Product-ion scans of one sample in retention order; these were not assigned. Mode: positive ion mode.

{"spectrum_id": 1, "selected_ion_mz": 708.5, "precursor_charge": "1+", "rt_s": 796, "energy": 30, "peak_list": [[51.9,30],[63.0,33],[65.4,36],[77.4,32],[80.0,33],[91.5,33],[107.4,33],[107.7,36],[134.9,37],[191.9,38],[224.3,100],[276.7,36],[280.4,38],[301.5,43],[326.5,39],[368.8,39],[477.3,37]]}

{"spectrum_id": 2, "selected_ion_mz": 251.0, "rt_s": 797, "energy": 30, "peak_list": [[57.4,27],[58.2,27],[65.5,24],[65.5,26],[68.2,33],[68.2,29],[71.1,28],[74.1,26],[76.6,25],[77.3,33],[77.4,24],[88.5,30],[97.4,29],[143.1,25],[168.3,23],[187.3,26],[209.2,29],[222.9,100]]}

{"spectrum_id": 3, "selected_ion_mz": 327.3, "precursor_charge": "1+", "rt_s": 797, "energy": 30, "peak_list": [[51.1,29],[52.4,29],[54.2,30],[56.4,28],[56.6,29],[61.8,29],[62.8,32],[63.0,34],[63.7,29],[65.4,28],[68.1,38],[109.3,32],[119.5,36],[120.2,33],[148.1,37],[168.3,35],[224.1,100],[254.5,38]]}

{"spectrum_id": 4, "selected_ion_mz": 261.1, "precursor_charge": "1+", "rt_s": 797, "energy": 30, "peak_list": [[53.5,46],[58.7,48],[63.4,45],[65.9,40],[66.1,43],[78.6,44],[86.5,43],[102.1,43],[104.0,43],[106.3,45],[106.8,50],[114.4,52],[115.2,48],[134.4,48],[150.4,41],[210.5,44],[224.0,54],[224.1,100]]}

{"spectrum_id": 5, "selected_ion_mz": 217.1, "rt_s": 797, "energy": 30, "peak_list": [[51.9,80],[59.2,89],[60.6,73],[61.6,74],[63.0,94],[65.5,76],[74.1,99],[77.4,81],[81.7,100],[109.3,76],[110.2,84],[140.1,90],[158.4,82],[190.9,89],[203.7,79]]}

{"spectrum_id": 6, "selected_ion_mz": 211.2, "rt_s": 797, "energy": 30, "peak_list": [[61.9,69],[62.9,68],[62.9,70],[63.0,67],[68.1,72],[71.0,77],[71.0,100],[74.0,71],[74.1,68],[77.2,82],[77.3,67],[84.5,71],[124.7,67],[130.0,69],[172.2,65],[176.1,66],[187.6,67],[192.9,73]]}

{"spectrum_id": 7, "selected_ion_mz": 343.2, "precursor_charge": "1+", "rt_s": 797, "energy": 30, "peak_list": [[51.5,13],[65.5,13],[65.5,13],[68.2,14],[68.3,13],[73.1,13],[75.0,13],[80.2,13],[84.4,13],[87.8,13],[106.1,12],[107.8,13],[112.9,14],[137.5,13],[219.2,13],[220.9,100],[272.2,15],[301.5,30]]}

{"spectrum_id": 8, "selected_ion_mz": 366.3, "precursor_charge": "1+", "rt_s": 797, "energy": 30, "peak_list": [[54.0,18],[63.0,15],[65.5,16],[68.2,23],[68.2,17],[68.3,20],[71.1,19],[74.1,16],[77.4,20],[89.6,19],[107.6,17],[119.7,17],[121.1,16],[213.3,19],[221.7,100],[267.9,17],[301.5,36],[311.5,17]]}

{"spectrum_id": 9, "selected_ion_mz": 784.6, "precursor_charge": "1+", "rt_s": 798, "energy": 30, "peak_list": [[55.0,20],[55.8,20],[56.8,20],[67.9,23],[68.4,35],[68.4,23],[70.0,26],[76.8,22],[77.5,21],[77.6,20],[89.8,23],[115.4,22],[184.1,24],[239.8,24],[247.2,24],[252.3,24],[301.5,100],[582.5,26]]}

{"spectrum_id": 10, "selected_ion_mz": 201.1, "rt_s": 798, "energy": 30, "peak_list": [[56.5,73],[58.4,80],[60.5,81],[63.1,78],[63.1,81],[65.5,77],[68.3,81],[71.0,78],[74.1,100],[89.3,77],[121.2,76],[152.4,72]]}

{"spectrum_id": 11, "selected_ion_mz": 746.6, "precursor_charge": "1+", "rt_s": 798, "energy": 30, "peak_list": [[58.3,28],[65.5,36],[68.2,38],[71.1,36],[78.7,29],[115.3,32],[161.5,28],[177.8,33],[255.7,32],[297.8,28],[301.5,100],[305.6,35],[339.0,34],[419.9,31],[438.3,37],[516.9,31],[592.2,30],[746.5,34]]}

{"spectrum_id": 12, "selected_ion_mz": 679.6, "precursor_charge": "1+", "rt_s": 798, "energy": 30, "peak_list": [[63.6,58],[64.6,49],[65.9,48],[66.1,53],[78.1,48],[112.8,49],[115.9,54],[197.0,53],[210.8,52],[229.7,49],[301.5,100],[396.2,59],[408.2,65],[435.3,49],[438.7,63],[455.0,50],[614.1,58],[654.9,63]]}

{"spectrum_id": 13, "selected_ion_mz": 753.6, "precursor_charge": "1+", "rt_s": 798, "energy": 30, "peak_list": [[58.6,42],[64.1,36],[68.4,41],[68.4,47],[68.8,36],[71.3,35],[73.7,38],[79.9,39],[93.2,48],[100.0,39],[162.8,39],[169.2,33],[173.8,34],[176.1,37],[224.4,100],[259.6,38],[377.0,42]]}

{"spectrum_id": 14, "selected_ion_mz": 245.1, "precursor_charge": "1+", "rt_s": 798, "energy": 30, "peak_list": [[55.6,46],[63.0,58],[63.1,65],[67.8,48],[68.4,44],[71.3,62],[74.3,48],[74.3,54],[75.1,45],[84.7,48],[97.4,51],[97.8,52],[110.5,49],[169.3,51],[188.3,48],[224.9,56],[224.9,100],[225.6,52]]}

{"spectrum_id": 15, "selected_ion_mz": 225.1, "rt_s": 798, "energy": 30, "peak_list": [[58.4,66],[63.0,70],[63.0,100],[63.1,78],[63.1,73],[65.6,82],[67.6,79],[71.2,82],[77.6,88],[104.5,70],[105.1,81],[124.4,73],[159.4,70],[159.9,85],[169.4,69],[171.1,70],[179.3,84],[221.1,75]]}

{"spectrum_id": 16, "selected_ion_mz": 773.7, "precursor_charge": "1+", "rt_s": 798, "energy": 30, "peak_list": [[64.0,25],[81.6,26],[88.7,26],[93.0,31],[97.6,27],[98.3,25],[119.6,25],[128.1,26],[172.6,28],[200.1,28],[222.6,100],[262.3,29],[277.5,28],[301.5,36],[306.2,31],[356.7,26],[395.0,24],[606.8,31]]}

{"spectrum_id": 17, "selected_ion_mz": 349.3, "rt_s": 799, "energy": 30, "peak_list": [[55.8,28],[56.0,25],[63.2,27],[63.6,29],[63.8,27],[66.2,25],[66.9,29],[73.8,26],[73.8,29],[83.0,28],[104.7,27],[111.8,28],[130.1,26],[134.5,30],[203.5,34],[205.4,25],[222.6,100],[305.5,29]]}

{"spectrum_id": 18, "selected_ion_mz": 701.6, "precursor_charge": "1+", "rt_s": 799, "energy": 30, "peak_list": [[56.1,32],[63.0,30],[75.5,32],[111.4,33],[134.0,31],[142.8,32],[189.1,34],[208.8,33],[223.9,100],[229.7,34],[251.4,35],[293.2,33],[356.5,34],[373.1,33],[620.6,39],[651.6,40],[673.4,39],[681.9,33]]}

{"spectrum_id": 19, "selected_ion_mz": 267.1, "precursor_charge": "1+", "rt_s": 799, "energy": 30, "peak_list": [[56.6,46],[62.0,57],[62.9,56],[65.4,50],[65.8,46],[71.0,61],[78.2,48],[88.5,60],[92.1,51],[94.4,46],[117.1,45],[121.4,47],[137.6,45],[141.0,48],[146.0,51],[211.3,52],[224.2,100],[224.2,91]]}

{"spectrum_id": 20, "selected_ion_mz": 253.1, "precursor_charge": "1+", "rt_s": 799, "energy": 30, "peak_list": [[51.3,67],[54.2,65],[58.4,68],[60.5,61],[62.9,64],[62.9,69],[62.9,67],[65.4,67],[65.4,64],[68.1,100],[74.0,94],[75.5,81],[77.3,87],[102.2,70],[216.8,79]]}

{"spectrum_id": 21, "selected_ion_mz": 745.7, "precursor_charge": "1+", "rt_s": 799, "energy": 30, "peak_list": [[53.8,14],[55.7,14],[62.9,15],[67.5,14],[77.4,16],[77.8,16],[91.5,16],[92.7,15],[136.2,15],[138.0,15],[140.6,13],[185.2,17],[219.9,14],[221.1,100],[285.9,15],[298.4,13],[301.5,31],[385.3,15]]}

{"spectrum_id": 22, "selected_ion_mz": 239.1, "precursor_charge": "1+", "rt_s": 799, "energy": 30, "peak_list": [[62.9,72],[62.9,81],[64.7,83],[65.3,69],[66.2,77],[71.0,72],[81.7,90],[95.7,85],[96.3,79],[113.5,71],[128.4,70],[139.5,78],[143.3,100],[175.4,71],[182.9,80],[184.1,73],[186.7,74],[203.4,79]]}

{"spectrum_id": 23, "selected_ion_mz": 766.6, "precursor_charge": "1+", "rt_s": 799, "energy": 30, "peak_list": [[65.5,49],[74.2,34],[92.8,35],[106.4,37],[108.6,35],[114.0,35],[122.0,35],[195.0,35],[222.6,100],[224.6,38],[235.9,35],[301.5,41],[311.3,35],[313.3,39],[440.3,35],[615.5,35],[720.8,46],[757.0,36]]}

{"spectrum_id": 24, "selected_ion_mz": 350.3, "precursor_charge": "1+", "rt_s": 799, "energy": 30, "peak_list": [[61.3,34],[62.7,36],[65.4,35],[67.3,33],[74.5,33],[77.3,32],[119.5,34],[125.7,34],[151.2,32],[164.8,32],[224.6,44],[224.6,100],[272.9,31],[285.9,35],[296.3,34],[321.1,32]]}

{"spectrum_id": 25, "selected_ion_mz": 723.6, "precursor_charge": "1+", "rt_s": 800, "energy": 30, "peak_list": [[60.6,56],[65.5,56],[65.8,48],[69.0,65],[73.1,51],[93.0,51],[97.3,60],[102.5,48],[123.4,49],[134.8,48],[163.5,55],[165.7,49],[180.6,56],[220.3,53],[222.8,51],[260.2,50],[301.5,100],[384.0,53]]}

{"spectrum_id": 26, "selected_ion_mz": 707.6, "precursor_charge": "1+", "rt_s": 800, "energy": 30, "peak_list": [[63.1,40],[68.2,38],[68.3,48],[71.2,42],[71.2,39],[77.5,39],[111.9,43],[133.2,38],[161.9,38],[177.3,39],[219.6,39],[268.8,40],[301.5,100],[334.2,40],[396.3,45],[436.0,39],[513.4,44],[541.4,47]]}

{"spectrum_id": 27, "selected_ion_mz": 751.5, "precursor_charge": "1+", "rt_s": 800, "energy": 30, "peak_list": [[54.5,47],[65.4,50],[65.4,59],[68.2,48],[68.2,50],[71.1,60],[74.5,54],[84.6,54],[89.5,49],[110.2,50],[225.4,100],[225.4,56],[241.3,51],[281.3,50],[301.5,77],[356.7,54],[461.0,48],[581.5,52]]}

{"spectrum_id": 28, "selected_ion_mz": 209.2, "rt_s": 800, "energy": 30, "peak_list": [[63.9,91],[65.4,84],[68.1,84],[68.2,84],[71.0,100],[71.0,79],[71.1,85],[77.1,89],[77.1,83],[81.9,83],[92.7,92],[122.8,78],[129.9,78],[180.2,94]]}

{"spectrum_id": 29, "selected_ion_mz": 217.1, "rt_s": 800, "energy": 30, "peak_list": [[53.2,72],[63.4,79],[63.4,90],[63.5,96],[68.8,100],[78.1,91],[81.9,82],[95.1,88],[108.6,91],[145.6,77],[168.6,83]]}

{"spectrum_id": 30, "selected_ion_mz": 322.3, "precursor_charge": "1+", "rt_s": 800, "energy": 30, "peak_list": [[62.1,32],[62.9,38],[65.4,34],[65.5,38],[65.5,35],[65.5,34],[68.1,35],[68.2,35],[74.1,33],[77.3,38],[87.8,33],[113.8,33],[166.7,33],[181.4,33],[208.9,32],[213.4,37],[224.8,100],[258.7,36]]}

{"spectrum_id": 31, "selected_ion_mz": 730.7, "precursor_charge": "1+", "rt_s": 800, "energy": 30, "peak_list": [[56.4,37],[56.6,33],[60.9,31],[65.5,32],[68.7,42],[68.7,34],[79.6,34],[81.4,33],[108.4,31],[127.2,32],[193.0,31],[195.1,35],[283.4,34],[300.1,42],[301.5,100],[341.4,37],[482.9,33],[619.9,32]]}

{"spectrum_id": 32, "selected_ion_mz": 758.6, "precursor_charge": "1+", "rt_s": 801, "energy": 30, "peak_list": [[55.1,45],[63.1,60],[65.5,64],[65.5,52],[68.2,54],[71.1,56],[74.1,49],[88.6,48],[97.4,56],[123.3,51],[144.5,56],[293.2,72],[296.6,51],[301.5,100],[301.5,89],[303.1,45],[532.1,56],[691.5,57]]}

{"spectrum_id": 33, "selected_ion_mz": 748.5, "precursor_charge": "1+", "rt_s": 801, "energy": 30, "peak_list": [[52.2,27],[68.2,26],[68.2,36],[75.1,25],[84.5,29],[92.9,25],[93.0,26],[93.7,26],[131.1,29],[134.6,32],[199.0,30],[204.2,28],[301.5,100],[326.2,27],[358.8,24],[684.0,33],[685.0,28]]}

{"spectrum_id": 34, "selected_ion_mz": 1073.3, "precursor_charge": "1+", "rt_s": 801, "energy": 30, "peak_list": [[76.4,20],[81.2,26],[88.1,25],[113.4,20],[132.0,22],[223.6,24],[301.5,100],[311.9,24],[334.7,22],[342.0,23],[401.0,22],[444.7,27],[685.6,22]]}

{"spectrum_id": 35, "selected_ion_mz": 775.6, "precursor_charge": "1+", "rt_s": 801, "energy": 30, "peak_list": [[63.0,47],[71.0,71],[71.0,47],[71.1,49],[76.9,54],[126.1,48],[160.1,52],[245.0,64],[271.1,48],[280.9,69],[281.2,52],[301.5,100],[301.5,55],[306.1,55],[308.1,50],[320.1,48],[429.5,49],[729.4,58]]}

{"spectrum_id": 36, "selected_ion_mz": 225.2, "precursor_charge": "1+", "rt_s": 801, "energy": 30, "peak_list": [[62.9,79],[62.9,64],[63.0,66],[65.4,59],[65.4,63],[65.5,73],[66.2,61],[68.1,71],[68.2,78],[71.1,63],[71.1,100],[74.2,76],[74.9,67],[88.6,62],[91.3,67],[104.2,67],[161.8,61],[184.4,59]]}

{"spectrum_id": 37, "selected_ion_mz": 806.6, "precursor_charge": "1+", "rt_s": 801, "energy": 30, "peak_list": [[58.8,30],[65.3,27],[65.7,31],[68.1,35],[70.1,30],[70.5,28],[77.6,28],[83.4,28],[102.7,27],[132.6,28],[168.2,29],[210.7,30],[283.9,32],[301.5,100],[324.0,28],[346.5,30],[385.5,26],[662.3,32]]}

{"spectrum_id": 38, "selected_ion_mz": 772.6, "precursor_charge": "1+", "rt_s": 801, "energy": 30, "peak_list": [[58.7,36],[60.9,34],[61.0,33],[61.1,37],[61.2,33],[63.5,33],[74.5,33],[135.0,34],[151.4,34],[158.3,33],[194.9,35],[223.2,38],[229.2,34],[301.5,100],[313.4,33],[329.7,33],[566.6,38],[591.6,36]]}

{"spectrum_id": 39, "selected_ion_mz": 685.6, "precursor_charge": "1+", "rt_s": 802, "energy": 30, "peak_list": [[60.8,29],[65.6,28],[65.6,33],[68.2,37],[73.1,39],[75.9,36],[77.4,37],[80.5,30],[84.6,32],[84.6,29],[84.6,29],[117.6,38],[224.8,100],[237.5,36],[299.1,34],[301.5,48],[474.2,38],[569.4,35]]}

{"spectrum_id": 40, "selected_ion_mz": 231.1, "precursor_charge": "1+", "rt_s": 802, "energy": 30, "peak_list": [[56.9,38],[65.4,47],[66.9,57],[68.2,41],[71.0,47],[83.7,43],[107.5,43],[133.7,39],[150.5,48],[164.5,44],[168.1,41],[172.1,41],[178.5,48],[191.7,43],[210.5,48],[225.6,100],[225.6,56]]}

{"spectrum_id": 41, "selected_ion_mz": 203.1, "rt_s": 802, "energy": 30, "peak_list": [[58.2,69],[60.2,72],[62.8,73],[62.9,72],[62.9,76],[65.0,72],[65.4,83],[68.1,100],[70.9,99],[74.5,94],[86.6,74],[112.3,71],[113.4,70],[119.5,70],[119.8,73],[133.0,72],[134.3,70],[150.5,73]]}

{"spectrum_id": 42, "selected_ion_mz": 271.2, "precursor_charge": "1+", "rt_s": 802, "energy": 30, "peak_list": [[62.4,17],[74.1,18],[74.1,15],[76.0,15],[77.1,15],[77.3,15],[77.4,15],[85.1,18],[88.4,20],[89.2,16],[100.5,15],[105.5,16],[106.9,16],[114.9,15],[133.5,17],[134.8,18],[183.3,18],[221.9,100]]}

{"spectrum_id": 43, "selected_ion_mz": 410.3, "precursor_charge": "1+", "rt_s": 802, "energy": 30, "peak_list": [[58.5,23],[63.5,23],[63.5,28],[68.7,22],[71.5,22],[71.7,25],[78.0,22],[83.5,23],[109.0,24],[174.4,22],[180.5,25],[185.3,24],[221.9,100],[221.9,40],[264.6,23],[301.5,30],[313.7,23],[354.1,23]]}

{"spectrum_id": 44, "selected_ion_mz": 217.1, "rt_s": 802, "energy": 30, "peak_list": [[59.8,82],[62.5,78],[65.0,86],[65.4,93],[65.4,81],[65.5,100],[68.2,93],[68.2,92],[70.5,78],[71.1,94],[74.1,86],[74.6,84],[77.2,82],[97.1,84],[148.1,86],[169.2,93],[195.2,75],[205.0,80]]}

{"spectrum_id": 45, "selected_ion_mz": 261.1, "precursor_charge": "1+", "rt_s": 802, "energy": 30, "peak_list": [[74.0,28],[82.8,27],[87.7,30],[88.8,26],[92.7,27],[94.2,26],[103.9,26],[105.4,26],[118.6,28],[138.0,27],[150.5,29],[181.7,30],[183.5,28],[214.0,33],[215.0,27],[223.2,100],[246.4,30],[250.1,27]]}

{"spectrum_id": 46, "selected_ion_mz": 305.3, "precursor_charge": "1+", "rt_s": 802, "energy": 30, "peak_list": [[61.4,21],[62.9,26],[62.9,22],[64.9,23],[68.1,24],[71.8,22],[73.8,22],[74.2,26],[85.3,23],[97.5,25],[111.2,21],[111.9,21],[117.0,24],[154.5,23],[172.6,28],[222.9,100],[269.1,22],[301.5,27]]}

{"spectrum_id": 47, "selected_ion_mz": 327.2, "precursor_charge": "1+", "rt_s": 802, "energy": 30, "peak_list": [[58.1,25],[65.4,24],[65.4,25],[68.0,23],[70.9,30],[71.0,24],[72.2,25],[79.6,25],[102.1,23],[129.7,27],[131.1,27],[155.7,28],[159.8,23],[174.4,23],[222.8,100],[294.6,24],[301.5,27],[313.5,26]]}

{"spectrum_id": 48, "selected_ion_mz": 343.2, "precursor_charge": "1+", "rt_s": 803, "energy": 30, "peak_list": [[62.3,76],[65.5,71],[68.3,87],[70.9,85],[71.0,77],[73.5,76],[89.8,73],[92.0,70],[103.4,74],[109.7,73],[115.3,81],[172.1,69],[181.7,75],[225.3,100],[225.3,96],[272.3,86],[283.4,79],[319.2,73]]}

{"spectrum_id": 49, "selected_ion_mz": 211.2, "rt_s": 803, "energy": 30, "peak_list": [[52.8,76],[53.9,72],[56.1,75],[62.9,76],[68.2,74],[68.2,77],[68.2,100],[71.0,71],[74.2,73],[76.8,72],[78.9,79],[80.8,69],[84.9,75],[96.2,77],[99.8,73],[102.1,72],[120.6,79],[179.1,83]]}

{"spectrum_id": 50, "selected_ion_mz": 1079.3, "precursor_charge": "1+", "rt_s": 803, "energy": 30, "peak_list": [[77.2,32],[78.0,33],[89.5,27],[91.8,26],[96.0,26],[127.8,30],[172.9,30],[203.5,33],[222.6,30],[265.2,28],[301.5,100],[301.5,61],[302.4,32],[432.6,34],[629.7,32],[948.8,35]]}

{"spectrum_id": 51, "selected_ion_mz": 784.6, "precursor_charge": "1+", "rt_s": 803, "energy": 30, "peak_list": [[59.4,18],[63.1,21],[65.6,18],[68.3,18],[71.2,22],[72.9,17],[75.0,23],[92.7,18],[92.8,19],[103.0,17],[108.7,19],[188.6,20],[222.4,100],[239.0,17],[266.3,20],[301.5,34],[302.5,22],[593.0,20]]}

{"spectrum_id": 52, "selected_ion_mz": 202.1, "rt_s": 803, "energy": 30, "peak_list": [[50.2,87],[51.6,83],[60.3,94],[61.0,91],[66.0,85],[66.3,100],[68.9,83],[71.6,92],[85.2,78],[85.3,95],[88.4,85],[89.8,83],[96.1,78],[107.7,83],[116.5,88]]}

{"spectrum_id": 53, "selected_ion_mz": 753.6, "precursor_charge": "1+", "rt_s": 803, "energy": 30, "peak_list": [[66.2,33],[67.9,38],[68.4,39],[95.9,41],[99.8,42],[127.1,38],[127.9,36],[225.7,100],[275.0,39],[276.3,41],[276.6,40],[388.2,35],[496.5,38],[622.9,38],[677.9,34],[687.8,44],[731.1,41],[750.3,37]]}

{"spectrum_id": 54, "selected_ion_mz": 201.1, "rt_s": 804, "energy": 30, "peak_list": [[51.7,93],[63.2,93],[65.7,100],[68.3,84],[68.3,90],[68.4,98],[71.2,99],[74.8,84],[77.6,94],[77.7,92],[88.9,89],[89.9,94],[97.1,86],[102.6,87],[107.8,100],[137.3,94],[150.8,98],[192.0,89]]}

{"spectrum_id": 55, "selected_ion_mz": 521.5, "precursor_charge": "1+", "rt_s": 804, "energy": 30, "peak_list": [[54.7,19],[63.1,20],[65.7,24],[68.3,20],[68.4,26],[68.4,21],[74.3,27],[88.4,24],[91.1,19],[111.8,22],[169.7,22],[220.9,100],[220.9,66],[276.9,25],[301.5,34],[339.5,23],[382.8,21],[403.0,21]]}

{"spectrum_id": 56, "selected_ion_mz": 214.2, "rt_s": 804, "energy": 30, "peak_list": [[52.3,83],[52.9,83],[53.8,80],[58.8,86],[58.9,100],[61.6,77],[63.2,77],[68.8,86],[71.3,86],[71.7,90],[122.9,89],[128.7,89],[198.8,93]]}

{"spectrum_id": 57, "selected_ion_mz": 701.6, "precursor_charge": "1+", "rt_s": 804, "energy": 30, "peak_list": [[65.5,41],[65.5,26],[65.6,32],[71.1,27],[74.1,36],[77.5,29],[153.3,30],[159.0,27],[162.7,28],[186.8,30],[189.6,30],[190.3,35],[210.5,26],[224.4,100],[333.7,30],[543.0,30],[614.3,31],[685.4,29]]}

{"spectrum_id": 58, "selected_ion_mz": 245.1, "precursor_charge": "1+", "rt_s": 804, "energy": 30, "peak_list": [[62.8,42],[65.5,42],[68.1,32],[68.2,51],[71.1,41],[74.1,44],[80.7,34],[80.8,31],[90.3,36],[92.5,33],[92.8,32],[133.4,41],[163.0,33],[203.2,33],[216.9,38],[220.2,33],[224.9,100],[230.3,39]]}

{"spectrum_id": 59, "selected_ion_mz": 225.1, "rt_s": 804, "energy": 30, "peak_list": [[50.4,52],[54.6,44],[56.8,54],[62.9,46],[62.9,52],[62.9,51],[65.4,45],[65.5,48],[70.9,52],[74.1,50],[80.7,53],[88.7,55],[91.6,44],[98.8,46],[112.8,46],[185.6,45],[224.9,100],[224.9,83]]}

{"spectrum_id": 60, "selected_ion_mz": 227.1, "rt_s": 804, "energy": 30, "peak_list": [[51.1,72],[54.1,82],[55.3,76],[65.4,79],[65.4,93],[74.0,80],[84.4,91],[84.5,87],[88.0,73],[102.2,77],[142.5,91],[152.3,100],[180.1,76],[185.8,91],[208.3,86]]}

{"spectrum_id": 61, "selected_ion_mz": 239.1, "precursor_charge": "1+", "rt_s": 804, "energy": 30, "peak_list": [[62.9,38],[65.5,45],[71.1,42],[92.9,41],[109.0,42],[120.8,37],[124.9,36],[125.7,43],[165.2,39],[184.0,37],[200.3,39],[220.2,45],[223.9,100],[223.9,69]]}

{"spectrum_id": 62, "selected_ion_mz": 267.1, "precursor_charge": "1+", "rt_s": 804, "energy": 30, "peak_list": [[52.8,32],[56.9,27],[61.7,25],[62.0,34],[62.9,28],[62.9,29],[65.4,30],[68.2,32],[72.9,29],[87.8,30],[97.3,29],[130.7,28],[134.3,29],[146.5,27],[174.6,27],[183.8,29],[192.2,31],[224.2,100]]}

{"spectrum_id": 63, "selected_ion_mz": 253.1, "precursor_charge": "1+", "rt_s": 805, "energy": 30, "peak_list": [[55.4,14],[62.0,14],[62.9,15],[63.0,17],[65.5,15],[71.0,18],[73.8,14],[74.1,20],[77.4,16],[93.3,16],[100.3,14],[147.8,14],[160.5,14],[182.6,15],[201.2,14],[214.2,13],[215.3,16],[221.1,100]]}

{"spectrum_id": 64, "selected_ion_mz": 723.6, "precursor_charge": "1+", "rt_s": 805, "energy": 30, "peak_list": [[60.5,41],[62.9,38],[65.4,39],[68.2,53],[71.1,47],[76.0,39],[87.9,42],[100.5,46],[102.7,47],[134.0,46],[135.3,41],[138.2,40],[146.6,51],[274.4,41],[293.1,44],[301.5,100],[408.8,42],[639.1,41]]}

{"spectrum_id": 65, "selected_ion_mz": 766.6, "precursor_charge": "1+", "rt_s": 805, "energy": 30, "peak_list": [[65.5,39],[68.1,35],[68.2,38],[74.1,34],[79.4,38],[79.8,41],[94.8,37],[113.1,35],[119.6,35],[145.4,38],[150.4,39],[211.1,43],[229.3,40],[241.3,37],[301.5,100],[405.7,39],[476.3,48]]}

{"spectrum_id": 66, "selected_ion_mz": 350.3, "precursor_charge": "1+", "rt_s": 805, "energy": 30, "peak_list": [[54.8,46],[64.1,43],[65.4,54],[68.1,42],[68.2,52],[71.0,48],[71.1,49],[74.1,44],[78.2,44],[97.8,42],[112.0,40],[137.5,47],[192.5,44],[224.6,90],[224.6,100],[270.3,47],[344.3,53]]}

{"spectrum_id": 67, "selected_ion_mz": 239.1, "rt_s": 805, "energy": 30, "peak_list": [[58.5,45],[59.7,52],[61.1,43],[63.4,45],[63.6,43],[68.8,49],[68.8,43],[71.8,48],[83.4,44],[85.3,42],[94.1,41],[103.5,42],[105.6,48],[112.5,46],[129.8,55],[194.5,45],[224.5,71],[224.6,100]]}

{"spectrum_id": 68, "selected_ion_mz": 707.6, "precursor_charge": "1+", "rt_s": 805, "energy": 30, "peak_list": [[60.0,32],[62.4,33],[67.6,31],[67.7,33],[70.4,42],[80.2,32],[83.8,34],[93.7,38],[115.3,33],[173.6,31],[197.2,37],[277.5,34],[296.9,32],[301.5,100],[490.1,31],[518.6,31],[532.9,32],[621.0,35]]}

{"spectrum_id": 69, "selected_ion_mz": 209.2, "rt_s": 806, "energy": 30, "peak_list": [[52.8,67],[53.7,67],[59.6,83],[62.3,73],[65.1,64],[67.6,87],[76.7,71],[83.8,71],[89.2,72],[96.7,74],[109.1,79],[109.9,75],[116.5,76],[144.0,87],[154.0,80],[177.3,84],[194.7,100]]}

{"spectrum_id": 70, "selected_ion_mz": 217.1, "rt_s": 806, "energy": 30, "peak_list": [[54.3,92],[61.8,76],[62.6,88],[63.2,80],[65.0,77],[97.8,87],[113.2,96],[124.4,95],[153.2,100],[155.9,94],[156.1,98],[156.8,86],[169.1,90]]}

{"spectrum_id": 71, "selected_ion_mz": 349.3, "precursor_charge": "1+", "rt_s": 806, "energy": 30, "peak_list": [[60.3,26],[60.7,27],[61.6,28],[63.1,30],[63.1,37],[64.3,28],[65.6,32],[65.8,34],[67.4,28],[68.5,36],[77.7,33],[113.9,31],[119.9,31],[140.4,32],[141.9,32],[222.6,55],[222.6,100]]}

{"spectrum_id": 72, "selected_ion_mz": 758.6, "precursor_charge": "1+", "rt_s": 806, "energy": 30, "peak_list": [[55.4,27],[65.5,31],[74.0,31],[77.4,28],[85.6,28],[126.2,27],[140.9,27],[146.7,26],[149.2,30],[164.4,25],[212.9,28],[223.0,100],[232.8,29],[263.7,26],[312.5,27],[323.7,37],[606.3,30],[684.7,31]]}

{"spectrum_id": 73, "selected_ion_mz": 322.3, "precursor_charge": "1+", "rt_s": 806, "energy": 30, "peak_list": [[53.1,34],[53.6,32],[58.0,31],[60.5,36],[62.8,36],[68.9,40],[70.2,36],[74.1,39],[80.8,34],[82.7,38],[88.7,37],[89.9,39],[91.1,45],[106.0,34],[127.5,34],[144.6,33],[216.3,35],[224.9,100]]}

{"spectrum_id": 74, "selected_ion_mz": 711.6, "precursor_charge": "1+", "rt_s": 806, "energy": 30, "peak_list": [[55.9,38],[56.5,31],[58.7,32],[61.0,34],[61.4,35],[63.4,31],[63.4,33],[68.7,38],[81.5,33],[118.8,31],[159.6,33],[277.2,34],[281.6,33],[301.5,100],[351.0,32],[456.2,37],[567.4,34],[613.9,35]]}

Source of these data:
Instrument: Thermo Q Exactive HF-X Orbitrap
Study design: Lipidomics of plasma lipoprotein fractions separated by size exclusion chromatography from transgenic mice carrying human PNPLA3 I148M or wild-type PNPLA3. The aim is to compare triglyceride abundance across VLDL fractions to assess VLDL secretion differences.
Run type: pooled QC
Method: reversed phase C30, polarity switching
Sample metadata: material: Blood (plasma); sec fraction: QC Pool; chromatography: Reversed phase; Thermo Accucore C30 (150 x 2.1 mm, 2.6 µm)
Study: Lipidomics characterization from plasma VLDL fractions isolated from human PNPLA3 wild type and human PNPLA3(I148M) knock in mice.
